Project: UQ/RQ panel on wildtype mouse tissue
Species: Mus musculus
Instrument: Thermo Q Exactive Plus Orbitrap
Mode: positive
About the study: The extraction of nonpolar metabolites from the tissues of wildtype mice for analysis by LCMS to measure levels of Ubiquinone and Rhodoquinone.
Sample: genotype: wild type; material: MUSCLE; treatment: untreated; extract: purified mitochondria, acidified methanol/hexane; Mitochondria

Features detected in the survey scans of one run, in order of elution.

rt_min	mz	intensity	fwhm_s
9.44	677.483	1.7e4	3
9.45	648.467	1.5e4	2
9.45	617.470	1.5e4	5
9.45	669.424	2.4e4	9
9.45	817.449	1.9e4	5
9.45	721.504	1.3e4	7
9.46	941.720	1.2e4	3
9.46	744.580	1.5e4	4
9.46	638.620	2.6e4	3
9.46	716.552	2.2e4	17
9.46	792.593	1.7e4	2
9.46	880.617	1.4e4	6
9.46	691.521	1.2e4	2
9.46	674.509	1.2e4	5
9.47	659.510	1.3e4	6
9.47	775.575	1.3e4	9
9.47	687.550	1.2e4	3
9.48	899.748	1.6e4	1
9.48	649.447	1.5e4	2
9.49	713.442	2.2e4	18
9.49	912.718	2.0e4	1
9.49	732.558	2.0e4	7
9.49	939.732	2.0e4	4
9.49	938.729	1.7e4	8
9.49	751.536	1.6e4	3
9.49	945.728	1.5e4	6
9.49	872.743	1.4e4	3
9.49	857.660	1.3e4	4
9.49	693.475	1.3e4	2
9.49	624.605	1.3e4	10
9.49	639.651	1.2e4	2
9.49	884.685	1.9e4	5
9.49	934.881	1.6e4	9
9.49	746.559	1.5e4	10
9.49	643.520	1.4e4	13
9.50	899.735	1.3e4	1
9.50	700.558	1.6e4	7
9.50	791.558	1.6e4	3
9.50	857.671	1.4e4	1
9.51	673.539	1.7e4	5
9.51	817.472	1.4e4	1
9.51	863.621	1.4e4	2
9.51	726.457	2.0e4	6
9.51	933.690	1.7e4	7
9.51	649.439	1.7e4	5
9.51	905.617	1.3e4	1
9.51	639.409	1.2e4	13
9.51	867.691	3.5e4	15
9.51	751.525	1.9e4	3
9.51	677.479	1.6e4	4
9.51	841.680	1.5e4	1
9.51	774.584	1.4e4	15
9.52	917.703	2.8e4	42
9.52	871.722	2.4e4	18
9.52	924.759	2.1e4	9
9.52	710.503	1.8e4	3
9.52	925.745	1.5e4	4
9.52	937.713	2.0e4	8
9.52	817.449	1.8e4	1
9.52	936.715	1.5e4	5
9.52	689.533	1.4e4	2
9.52	761.579	1.3e4	11
9.53	638.619	2.3e4	1
9.53	619.440	1.4e4	5
9.53	791.545	1.4e4	2
9.53	935.706	2.0e4	1
9.53	666.470	1.4e4	1
9.53	909.694	3.9e4	41
9.53	879.601	2.0e4	10
9.53	943.717	1.6e4	8
9.53	915.704	1.5e4	5
9.53	810.553	2.4e4	34
9.53	796.527	1.8e4	9
9.53	649.447	1.4e4	2
9.54	610.617	4.5e4	1
9.54	899.734	1.4e4	1
9.54	908.680	1.2e4	3
9.54	792.595	1.5e4	2
9.54	648.469	1.3e4	8
9.55	899.746	1.5e4	1
9.55	865.660	1.3e4	5
9.55	941.711	1.3e4	5
9.55	912.709	1.8e4	6
9.55	793.593	1.6e4	7
9.55	788.615	1.5e4	5
9.55	880.624	1.4e4	4
9.55	915.701	1.3e4	9
9.55	633.457	1.2e4	17
9.56	659.510	1.3e4	3
9.57	605.420	1.8e4	9
9.57	707.485	1.3e4	5
9.57	610.619	5.2e4	3
9.57	631.552	3.7e4	85
9.57	630.621	3.0e4	10
9.57	891.686	2.7e4	10
9.57	935.716	2.3e4	5
9.57	937.718	2.2e4	8
9.57	913.717	2.0e4	15
9.57	817.447	1.9e4	5
9.57	884.694	1.8e4	3
9.57	918.703	1.7e4	5
9.57	689.525	1.7e4	9
9.57	886.701	1.6e4	6
9.57	941.715	1.6e4	3
9.57	863.617	1.5e4	8
9.57	775.575	1.4e4	3
9.57	940.743	1.4e4	2
9.57	677.477	1.3e4	2
9.57	790.592	1.2e4	2
9.58	635.463	3.0e4	33
9.58	656.534	1.3e4	2
9.58	686.544	2.3e4	36
9.58	738.540	1.5e4	13
9.59	762.560	1.7e4	31
9.59	666.636	2.6e4	31
9.59	811.562	1.4e4	11
9.59	792.579	1.8e4	1
9.60	933.702	1.5e4	4
9.60	775.571	1.3e4	2
9.60	819.595	1.3e4	6
9.60	659.515	1.5e4	2
9.60	885.699	2.3e4	8
9.60	884.689	2.1e4	7
9.60	732.553	2.1e4	10
9.60	629.502	1.9e4	29
9.60	730.553	1.8e4	1
9.60	892.688	1.7e4	12
9.60	924.764	1.7e4	4
9.60	693.473	1.6e4	4
9.60	677.487	1.6e4	6
9.60	776.583	1.6e4	5
9.60	619.432	1.6e4	3
9.60	757.461	1.2e4	3
9.60	868.705	1.6e4	1
9.61	871.731	2.0e4	2
9.61	751.529	1.9e4	7
9.61	713.442	1.6e4	12
9.61	925.758	1.3e4	1
9.61	751.522	1.7e4	2
9.61	841.679	1.4e4	3
9.62	775.580	1.5e4	6
9.62	879.614	1.5e4	2
9.62	835.575	1.8e4	5
9.62	913.722	1.8e4	3
9.62	753.519	1.8e4	2
9.62	645.505	1.7e4	11
9.62	933.687	1.6e4	4
9.62	939.733	1.3e4	5
9.62	902.686	1.3e4	2
9.62	666.465	1.3e4	5
9.62	649.444	1.6e4	6
9.62	674.511	1.3e4	4
9.63	689.528	1.4e4	5
9.63	749.546	1.2e4	5
9.63	710.512	1.9e4	19
9.63	865.662	1.6e4	5
9.64	837.590	1.3e4	13
9.64	610.631	5.4e4	2
9.64	935.717	2.0e4	1
9.64	910.701	1.9e4	6
9.64	912.712	1.8e4	4
9.64	656.525	1.4e4	12
9.64	938.730	1.3e4	2
9.64	686.430	3.6e4	4
9.64	925.754	1.4e4	3
9.64	899.749	1.2e4	1
9.65	865.831	1.3e4	12
9.65	753.509	1.7e4	2
9.65	606.447	1.2e4	1
9.65	610.618	4.7e4	2
9.66	700.560	1.5e4	6
9.66	659.508	1.5e4	4
9.67	726.456	1.9e4	5
9.67	773.445	2.3e4	1
9.67	924.753	2.0e4	3
9.67	899.733	1.5e4	1
9.68	617.470	1.6e4	7
9.68	655.379	1.3e4	3
9.68	693.489	1.3e4	3
9.69	773.434	3.1e4	4
9.69	642.375	2.4e4	3
9.69	611.622	2.4e4	3
9.69	920.716	2.4e4	3
9.69	917.702	2.3e4	4
9.69	907.668	2.2e4	6
9.69	891.685	2.0e4	6
9.69	924.769	1.8e4	2
9.69	886.701	1.8e4	2
9.69	933.692	1.5e4	3
9.69	843.698	1.5e4	1
9.69	673.525	1.4e4	4
9.69	643.370	1.3e4	1
9.69	757.449	1.3e4	4
9.69	616.587	4.8e4	83
9.69	883.675	2.4e4	5
9.69	762.846	2.0e4	13
9.69	935.713	2.0e4	2
9.69	817.451	1.7e4	1
9.69	879.612	1.7e4	2
9.69	912.721	1.5e4	3
9.69	939.725	1.4e4	2
9.69	943.717	1.4e4	2
9.69	841.675	1.3e4	1
9.69	610.632	5.3e4	2
9.69	660.493	2.5e4	82
9.69	767.532	1.8e4	26
9.69	638.648	2.4e4	3
9.69	704.517	1.9e4	6
9.69	835.580	1.6e4	3
9.69	751.523	1.5e4	1
9.69	645.505	1.5e4	4
9.69	659.512	1.5e4	1
9.69	639.410	1.3e4	2
9.70	796.528	2.3e4	8
9.70	767.524	1.4e4	2
9.70	608.387	4.2e4	1
9.70	701.398	3.3e4	1
9.70	652.414	2.8e4	1
9.70	613.345	2.2e4	1
9.70	669.424	2.2e4	8
9.70	696.433	2.1e4	1
9.70	605.414	2.0e4	4
9.70	657.372	1.7e4	1
9.70	817.471	1.5e4	3
9.70	917.713	1.5e4	1
9.70	756.550	2.1e4	1
9.70	854.580	2.1e4	2
9.70	621.896	1.6e4	1
9.70	649.444	1.6e4	3
9.70	913.729	1.5e4	1
9.70	643.910	1.3e4	1
9.70	748.537	2.1e4	2
9.70	605.420	1.7e4	2
9.70	643.399	1.5e4	1
9.70	623.872	1.4e4	1
9.70	651.432	1.2e4	1
9.71	788.514	3.4e4	2
9.71	758.584	3.3e4	2
9.71	770.581	1.3e4	1
9.71	650.430	1.3e4	2
9.71	752.553	5.2e4	5
9.71	794.570	4.1e4	7
9.71	776.556	4.0e4	7
9.71	780.577	1.8e4	2
9.71	626.732	1.4e4	1
9.71	814.650	1.4e4	3
9.71	789.645	3.6e4	2
9.71	606.786	2.2e4	3
9.71	927.774	2.2e4	1
9.71	837.502	1.9e4	2
9.71	783.573	1.7e4	2
9.71	779.573	1.7e4	1
9.71	807.578	1.7e4	1
9.71	800.613	1.6e4	1
9.71	875.515	1.3e4	1
9.71	628.006	1.3e4	1
9.71	683.685	1.3e4	2
9.71	724.530	2.3e4	7
9.71	716.660	1.9e4	2
9.71	809.601	1.7e4	1
9.71	692.921	1.7e4	1
9.71	816.649	1.5e4	1
9.72	787.605	3.1e4	2
9.72	834.613	3.0e4	7
9.72	647.680	2.9e4	2
9.72	624.731	2.7e4	2
9.72	649.670	2.7e4	1
9.72	795.573	2.4e4	2
9.72	677.696	2.2e4	2
9.72	610.712	1.9e4	2
9.72	630.794	1.8e4	1
9.72	659.694	1.8e4	1
9.72	929.563	1.6e4	1
9.72	728.682	1.4e4	2
9.72	772.659	1.4e4	1
9.72	892.544	1.4e4	1
9.72	684.680	1.3e4	1
9.72	654.693	1.3e4	2
9.72	621.750	5.4e4	2
9.72	648.674	3.9e4	2
9.72	612.719	3.6e4	2
9.72	611.716	3.4e4	2
9.72	812.626	3.1e4	2
9.72	690.733	3.0e4	2
9.72	835.596	2.5e4	2
9.72	620.764	2.3e4	2
9.72	676.682	2.3e4	2
9.72	828.636	2.3e4	2
9.72	635.772	2.0e4	2
9.72	829.635	2.0e4	1
9.72	801.608	2.0e4	2
9.72	714.665	1.9e4	1
9.72	863.516	1.9e4	4
9.72	827.640	1.7e4	2
9.72	822.616	1.6e4	2
9.72	952.774	1.5e4	7
9.72	859.693	1.5e4	2
9.72	764.532	1.3e4	2
9.72	622.746	4.9e4	2
9.72	623.742	4.5e4	2
9.72	679.697	3.9e4	2
9.72	613.718	3.9e4	1
9.72	808.587	2.6e4	6
9.72	895.743	2.3e4	1
9.72	692.723	2.3e4	1
9.72	824.616	2.2e4	1
9.72	699.761	2.0e4	1
9.72	706.703	1.9e4	2
9.72	708.681	1.9e4	1
9.72	657.700	1.8e4	2
9.72	665.686	1.8e4	1
9.72	946.557	1.8e4	1
9.72	727.696	1.7e4	2
9.72	773.447	1.7e4	3
9.72	928.571	1.6e4	1
9.72	605.784	1.6e4	3
9.72	753.557	1.6e4	1
9.72	669.657	1.6e4	1
9.72	903.545	1.5e4	1
9.72	890.543	1.5e4	2
9.72	653.688	1.5e4	2
9.72	710.674	1.5e4	1
9.72	670.663	1.4e4	2
9.72	631.782	5.0e4	2
9.72	700.773	2.6e4	1
9.72	844.695	2.6e4	5
9.72	680.692	2.5e4	2
9.72	819.600	2.4e4	3
9.72	802.635	2.1e4	2
9.72	607.778	1.9e4	3
9.72	821.609	1.8e4	3
9.72	852.658	1.6e4	1
9.72	726.690	1.4e4	2
9.72	618.783	1.4e4	2
9.72	683.700	1.4e4	2
9.72	604.780	1.4e4	2
9.72	616.705	1.4e4	2
9.72	619.765	1.3e4	3
9.72	719.684	1.3e4	2
9.72	748.684	1.2e4	1
9.73	689.741	2.8e4	2
9.73	691.726	2.7e4	2
9.73	795.588	2.0e4	2
9.73	629.780	1.7e4	1
9.73	675.684	1.6e4	2
9.73	764.636	1.4e4	2
9.73	687.633	1.3e4	2
9.73	688.735	2.7e4	2
9.73	691.736	2.6e4	1
9.73	681.692	2.5e4	2
9.73	636.765	2.2e4	2
9.73	661.712	1.9e4	2
9.73	872.727	1.6e4	3
9.73	900.561	1.6e4	2
9.73	747.691	1.4e4	1
9.73	765.642	1.4e4	1
9.73	628.793	1.3e4	2
9.73	760.456	1.3e4	4
9.73	839.655	1.3e4	1
9.73	858.707	2.6e4	7
9.73	835.610	2.1e4	3
9.73	657.986	2.1e4	2
9.73	698.663	1.5e4	2
9.73	656.988	1.3e4	2
9.73	687.734	1.2e4	2
9.73	811.607	3.7e4	3
9.73	619.776	1.7e4	1
9.73	670.772	1.7e4	2
9.73	603.780	1.6e4	2
9.73	796.571	1.3e4	3
9.73	640.730	1.2e4	1
9.74	847.621	1.5e4	1
9.74	732.419	1.5e4	4
9.74	662.715	1.4e4	1
9.74	756.710	1.5e4	1
9.74	764.530	2.2e4	1
9.74	949.557	1.9e4	2
9.74	894.699	1.6e4	2
9.74	949.578	1.5e4	1
9.75	806.445	2.3e4	3
9.75	886.777	2.3e4	1
9.75	795.573	2.0e4	2
9.75	768.557	2.6e4	5
9.75	753.562	1.8e4	5
9.75	871.694	1.3e4	3
9.75	954.791	5.2e4	7
9.75	926.764	3.7e4	6
9.75	789.511	1.4e4	2
9.76	811.599	3.6e4	3
9.76	778.567	2.6e4	4
9.76	803.440	1.6e4	1
9.76	884.742	1.3e4	2
9.76	763.606	4.0e4	7
9.76	886.765	2.8e4	6
9.76	805.434	2.6e4	3
9.76	702.539	2.4e4	9
9.76	804.437	2.3e4	5
9.76	766.533	2.2e4	1
9.76	784.589	2.1e4	8
9.76	816.691	1.9e4	2
